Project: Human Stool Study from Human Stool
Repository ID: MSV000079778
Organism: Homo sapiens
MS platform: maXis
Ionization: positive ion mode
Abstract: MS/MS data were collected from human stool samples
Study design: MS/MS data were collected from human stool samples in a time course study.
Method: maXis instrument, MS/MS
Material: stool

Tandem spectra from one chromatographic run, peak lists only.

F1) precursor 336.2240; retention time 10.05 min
trace (below 5%) | 95.0891, 109.1027, 138.0570, 164.0348, 165.1683, 184.1786, 206.0838, 234.1177, 292.2309
minor (5-25%) | 108.0470, 110.0621, 137.0452, 154.0529, 183.1771, 318.2129, 319.2171
major (25-60%) | 336.2230
dominant (above 60% of base peak) | 136.0419

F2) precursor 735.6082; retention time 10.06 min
trace (below 5%) | 135.1208, 163.1497, 195.1363, 223.1670, 231.1434, 249.1956, 268.2480, 276.2307, 285.7030, 302.1429, 319.2234, 321.2225, 340.0483, 359.2617, 360.3073, 395.2914, 457.3006, 733.4558
minor (5-25%) | 263.2036, 301.1495, 323.2821, 336.2291, 341.2869, 359.2088, 359.3018, 457.3275
dominant (above 60% of base peak) | 358.2069

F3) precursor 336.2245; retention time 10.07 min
trace (below 5%) | 95.0866, 109.1047, 138.0567, 292.2298, 319.2177
minor (5-25%) | 108.0468, 110.0628, 137.0456, 154.0529, 183.1771, 336.2225
major (25-60%) | 318.2135
dominant (above 60% of base peak) | 136.0418

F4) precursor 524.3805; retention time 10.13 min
trace (below 5%) | 109.1001, 421.2792
minor (5-25%) | 104.1104, 125.0031, 155.0129, 173.0215, 185.0781, 342.3146, 354.3068, 506.3682, 524.3806
major (25-60%) | 341.3112
dominant (above 60% of base peak) | 184.0766

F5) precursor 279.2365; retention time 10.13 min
trace (below 5%) | 109.0990, 122.0326, 147.1227
minor (5-25%) | 121.0298, 150.0297
dominant (above 60% of base peak) | 149.0257

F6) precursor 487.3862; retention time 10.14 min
trace (below 5%) | 95.0908, 105.0749, 160.0435, 185.1265, 259.1244, 345.2325, 412.1166
minor (5-25%) | 127.0800, 133.1091, 147.1139, 166.0529, 177.0540, 191.1161, 196.0027, 196.0945, 203.1491, 215.1819, 313.2845, 331.2354, 352.2321, 353.1998, 353.2450, 370.2452, 388.2563, 389.2566, 485.3358, 485.3671
dominant (above 60% of base peak) | 487.3874

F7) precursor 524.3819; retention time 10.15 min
trace (below 5%) | 98.9857, 258.1147, 506.3730
minor (5-25%) | 104.1095, 125.0026, 155.0131, 173.0250, 185.0787, 342.3159, 354.3055, 524.3818
major (25-60%) | 341.3110
dominant (above 60% of base peak) | 184.0768

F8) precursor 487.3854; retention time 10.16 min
trace (below 5%) | 104.1066, 149.1049, 160.1205, 167.0558, 209.1279, 240.0519, 245.2320, 288.1978, 311.2857, 361.2890, 371.2412, 386.1675, 424.2172, 427.5029, 443.3638, 446.2943
minor (5-25%) | 117.0738, 121.0976, 148.0412, 166.0533, 207.1463, 232.0930, 352.2399, 353.2158, 358.1259, 370.2486, 388.2629
dominant (above 60% of base peak) | 487.3855

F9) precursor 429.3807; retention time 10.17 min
trace (below 5%) | 163.1455
minor (5-25%) | 95.0953, 105.0722, 107.0858, 121.1062, 136.0383, 150.1006, 151.0776, 151.1048, 159.1185, 173.1375, 180.0980, 184.0813, 185.1330, 191.1128, 210.9635, 211.1421, 213.0034, 215.1760, 283.2104, 322.1277, 324.3333, 324.3972, 325.3391, 335.1947, 349.1190, 359.2553
dominant (above 60% of base peak) | 149.0986

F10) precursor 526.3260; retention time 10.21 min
trace (below 5%) | 95.0880, 109.1038, 258.1120
minor (5-25%) | 98.9859, 104.1093, 125.0021, 155.0134, 173.0242, 185.0807, 267.2690, 342.3141, 343.3143, 354.3068, 421.2802, 494.3323, 524.3845
dominant (above 60% of base peak) | 184.0771, 341.3112

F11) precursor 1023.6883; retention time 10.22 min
trace (below 5%) | 342.2925, 514.3548
minor (5-25%) | 323.2820, 341.2908, 496.3421
major (25-60%) | 495.3405, 513.3519
dominant (above 60% of base peak) | 494.3377, 512.3484

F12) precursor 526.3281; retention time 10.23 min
trace (below 5%) | 106.0510, 109.1043, 125.0022, 136.0424, 258.1164, 260.0615, 323.2821, 355.3079, 506.3797
minor (5-25%) | 98.9877, 104.1097, 155.0142, 173.0248, 185.0799, 342.3158, 354.3100, 494.3351, 524.3894
dominant (above 60% of base peak) | 184.0776, 341.3132

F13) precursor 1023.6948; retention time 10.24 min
trace (below 5%) | 342.2952, 514.3574
minor (5-25%) | 323.2788, 341.2928, 496.3461, 513.3512
major (25-60%) | 495.3415
dominant (above 60% of base peak) | 494.3388, 512.3500

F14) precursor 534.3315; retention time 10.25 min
trace (below 5%) | 241.2052, 245.2299, 284.1505, 294.0768, 420.7423, 424.2149
minor (5-25%) | 111.0500, 112.0787, 125.1051, 129.0984, 143.8217, 145.1047, 160.1086, 161.1371, 165.1633, 175.1528, 177.1659, 236.1056, 250.1121, 319.2298, 356.2782, 372.2660, 373.2607, 431.2476, 500.7850, 516.3218, 517.3256
dominant (above 60% of base peak) | 534.3348

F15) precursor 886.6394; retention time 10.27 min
trace (below 5%) | 154.0515, 324.2816, 330.1795, 342.2922, 358.2039, 398.2493
minor (5-25%) | 323.2792, 341.2924, 496.3402, 513.3551
major (25-60%) | 495.3421, 512.3465
dominant (above 60% of base peak) | 494.3391

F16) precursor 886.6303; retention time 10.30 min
trace (below 5%) | 102.9901, 111.0453, 125.0980, 135.1247, 196.9026, 219.0923, 236.1597, 247.0909, 264.0322, 318.1655, 322.9990, 358.2107, 363.8933, 428.4695, 476.3213, 497.3359, 507.3037
minor (5-25%) | 154.0502, 323.2831, 330.1670, 341.2924, 342.2918, 372.2372, 496.3459, 513.3572
major (25-60%) | 495.3420, 512.3486
dominant (above 60% of base peak) | 494.3359

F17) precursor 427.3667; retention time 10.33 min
trace (below 5%) | 122.8891, 123.1181, 159.0961, 159.1212, 164.9074, 191.1087, 201.1642, 203.1814, 209.1282, 324.2329, 340.2366, 341.2553, 357.2410, 409.3571
minor (5-25%) | 109.1013, 137.1007, 149.1377, 161.1373, 166.0961, 177.1277, 205.1253, 206.1302, 311.3063, 321.2169, 324.3354, 325.3434, 339.2278
dominant (above 60% of base peak) | 165.0941

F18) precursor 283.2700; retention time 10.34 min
minor (5-25%) | 91.0562, 97.1038, 111.1189, 122.1079, 123.1190, 125.0995, 136.1231, 150.1387, 153.1314, 164.1537, 167.1461, 178.1714, 191.1850, 205.1982, 209.1927, 247.2486
major (25-60%) | 93.0728, 95.0877, 97.0667, 109.1028, 111.0831, 139.1148, 163.1530, 177.1681
dominant (above 60% of base peak) | 107.0881, 121.1030, 135.1195, 149.1347

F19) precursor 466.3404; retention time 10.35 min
trace (below 5%) | 98.9871, 296.3290
minor (5-25%) | 155.0130, 313.3346, 392.3010, 448.3258, 466.3407
major (25-60%) | 295.3263, 312.3322
dominant (above 60% of base peak) | 294.3224

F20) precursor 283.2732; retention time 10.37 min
minor (5-25%) | 91.0571, 97.1040, 105.0720, 108.0910, 111.1189, 122.1072, 123.1191, 125.0988, 150.1394, 153.1310, 167.1467, 181.1621, 191.1839, 195.1765, 247.2460, 265.2570
major (25-60%) | 93.0725, 95.0886, 97.0668, 109.1035, 111.0823, 121.1040, 139.1141, 163.1510, 177.1676
dominant (above 60% of base peak) | 107.0882, 135.1199, 149.1354

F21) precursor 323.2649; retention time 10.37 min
minor (5-25%) | 95.0878, 151.1434, 165.1631, 168.1563, 195.1731
major (25-60%) | 91.0557, 109.1041, 111.1177, 121.1036, 125.1021, 136.1243, 138.1386, 139.1132, 150.1367, 153.1292, 163.1517, 164.1532, 167.1463, 177.1679, 181.1634, 191.1841, 205.2007, 265.2606
dominant (above 60% of base peak) | 107.0894, 135.1206, 149.1348, 247.2450, 323.2635

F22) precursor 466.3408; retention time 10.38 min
trace (below 5%) | 313.3364
minor (5-25%) | 155.0137, 392.3046, 448.3297, 466.3366
major (25-60%) | 295.3256, 312.3323
dominant (above 60% of base peak) | 294.3213

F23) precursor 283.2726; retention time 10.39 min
minor (5-25%) | 91.0569, 108.0915, 111.1190, 122.1074, 123.1192, 125.0978, 136.1239, 164.1552, 167.1445, 181.1629, 195.1768, 247.2464, 265.2575
major (25-60%) | 93.0717, 95.0876, 97.0677, 97.1038, 109.1039, 111.0828, 139.1146, 153.1298, 177.1669, 191.1837
dominant (above 60% of base peak) | 107.0880, 121.1036, 135.1194, 149.1353, 163.1507

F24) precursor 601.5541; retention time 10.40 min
minor (5-25%) | 109.1035, 111.1194, 121.1041, 125.0991, 135.1197, 139.1145, 143.1095, 149.1353, 153.1305, 157.1254, 163.1514, 167.1465, 171.1413, 177.1671, 181.1625, 185.1570, 191.1829, 195.1783, 199.1727, 209.1939, 213.1888, 227.2046, 248.2500, 266.2612, 284.2724
major (25-60%) | 247.2473
dominant (above 60% of base peak) | 265.2585, 283.2697

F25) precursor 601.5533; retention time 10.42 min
minor (5-25%) | 109.1039, 121.1038, 125.0987, 129.0940, 135.1194, 139.1141, 143.1094, 149.1352, 153.1304, 157.1247, 163.1518, 167.1465, 171.1407, 177.1665, 181.1622, 185.1568, 191.1821, 195.1783, 199.1732, 209.1945, 213.1894, 227.2048, 248.2498, 266.2612, 284.2715
dominant (above 60% of base peak) | 247.2475, 265.2585, 283.2696

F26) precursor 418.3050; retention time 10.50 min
minor (5-25%) | 108.0481, 109.1024, 110.0647, 134.0246, 135.1227, 138.0641, 180.0333, 204.0698, 207.1027, 218.0846, 218.1390, 246.1178, 247.1178, 250.1139, 264.1302, 274.1429, 288.1631, 292.1612, 295.1507, 362.2488, 401.3036
major (25-60%) | 152.0370, 154.0535, 232.1039, 400.2976, 418.3011
dominant (above 60% of base peak) | 136.0412, 137.0626

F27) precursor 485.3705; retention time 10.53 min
trace (below 5%) | 47.9794, 100.9370, 109.0645, 132.1075, 148.9341, 151.1571, 153.9362, 164.0662, 184.0222, 186.0664, 188.0919, 235.1652, 240.1108, 254.0005, 279.0695, 299.1427, 300.2060, 315.2584, 329.2346, 339.2234, 429.9652, 480.9055
minor (5-25%) | 138.1150, 187.0746, 321.2796, 322.2908, 482.3879
dominant (above 60% of base peak) | 485.3712

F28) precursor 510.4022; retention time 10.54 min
minor (5-25%) | 105.1134, 107.0867, 121.1064, 126.0046, 131.0887, 135.1208, 155.0095, 161.1335, 166.0664, 177.1314, 181.0283, 185.0807, 187.1495, 191.1434, 218.0843, 259.2079, 316.1622, 323.2804, 330.1756, 338.3130, 339.2725, 492.3144, 494.3369, 508.3848
major (25-60%) | 125.0022, 510.4019
dominant (above 60% of base peak) | 104.1091, 184.0761

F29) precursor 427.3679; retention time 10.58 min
trace (below 5%) | 163.0745
minor (5-25%) | 137.1000, 166.0977, 205.1264
dominant (above 60% of base peak) | 165.0941

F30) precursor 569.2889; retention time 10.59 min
minor (5-25%) | 165.0939, 227.1249, 256.1595, 297.1328, 307.1201, 360.2239, 362.1999, 365.0934, 386.1804, 467.2401, 467.2596, 468.2601, 481.2485, 481.2784, 482.2435, 496.2457, 498.2563, 507.2895, 511.2467, 523.2977, 539.2897, 540.3447, 541.2945
major (25-60%) | 255.1526, 389.2105, 551.2897, 569.2861
dominant (above 60% of base peak) | 388.2111
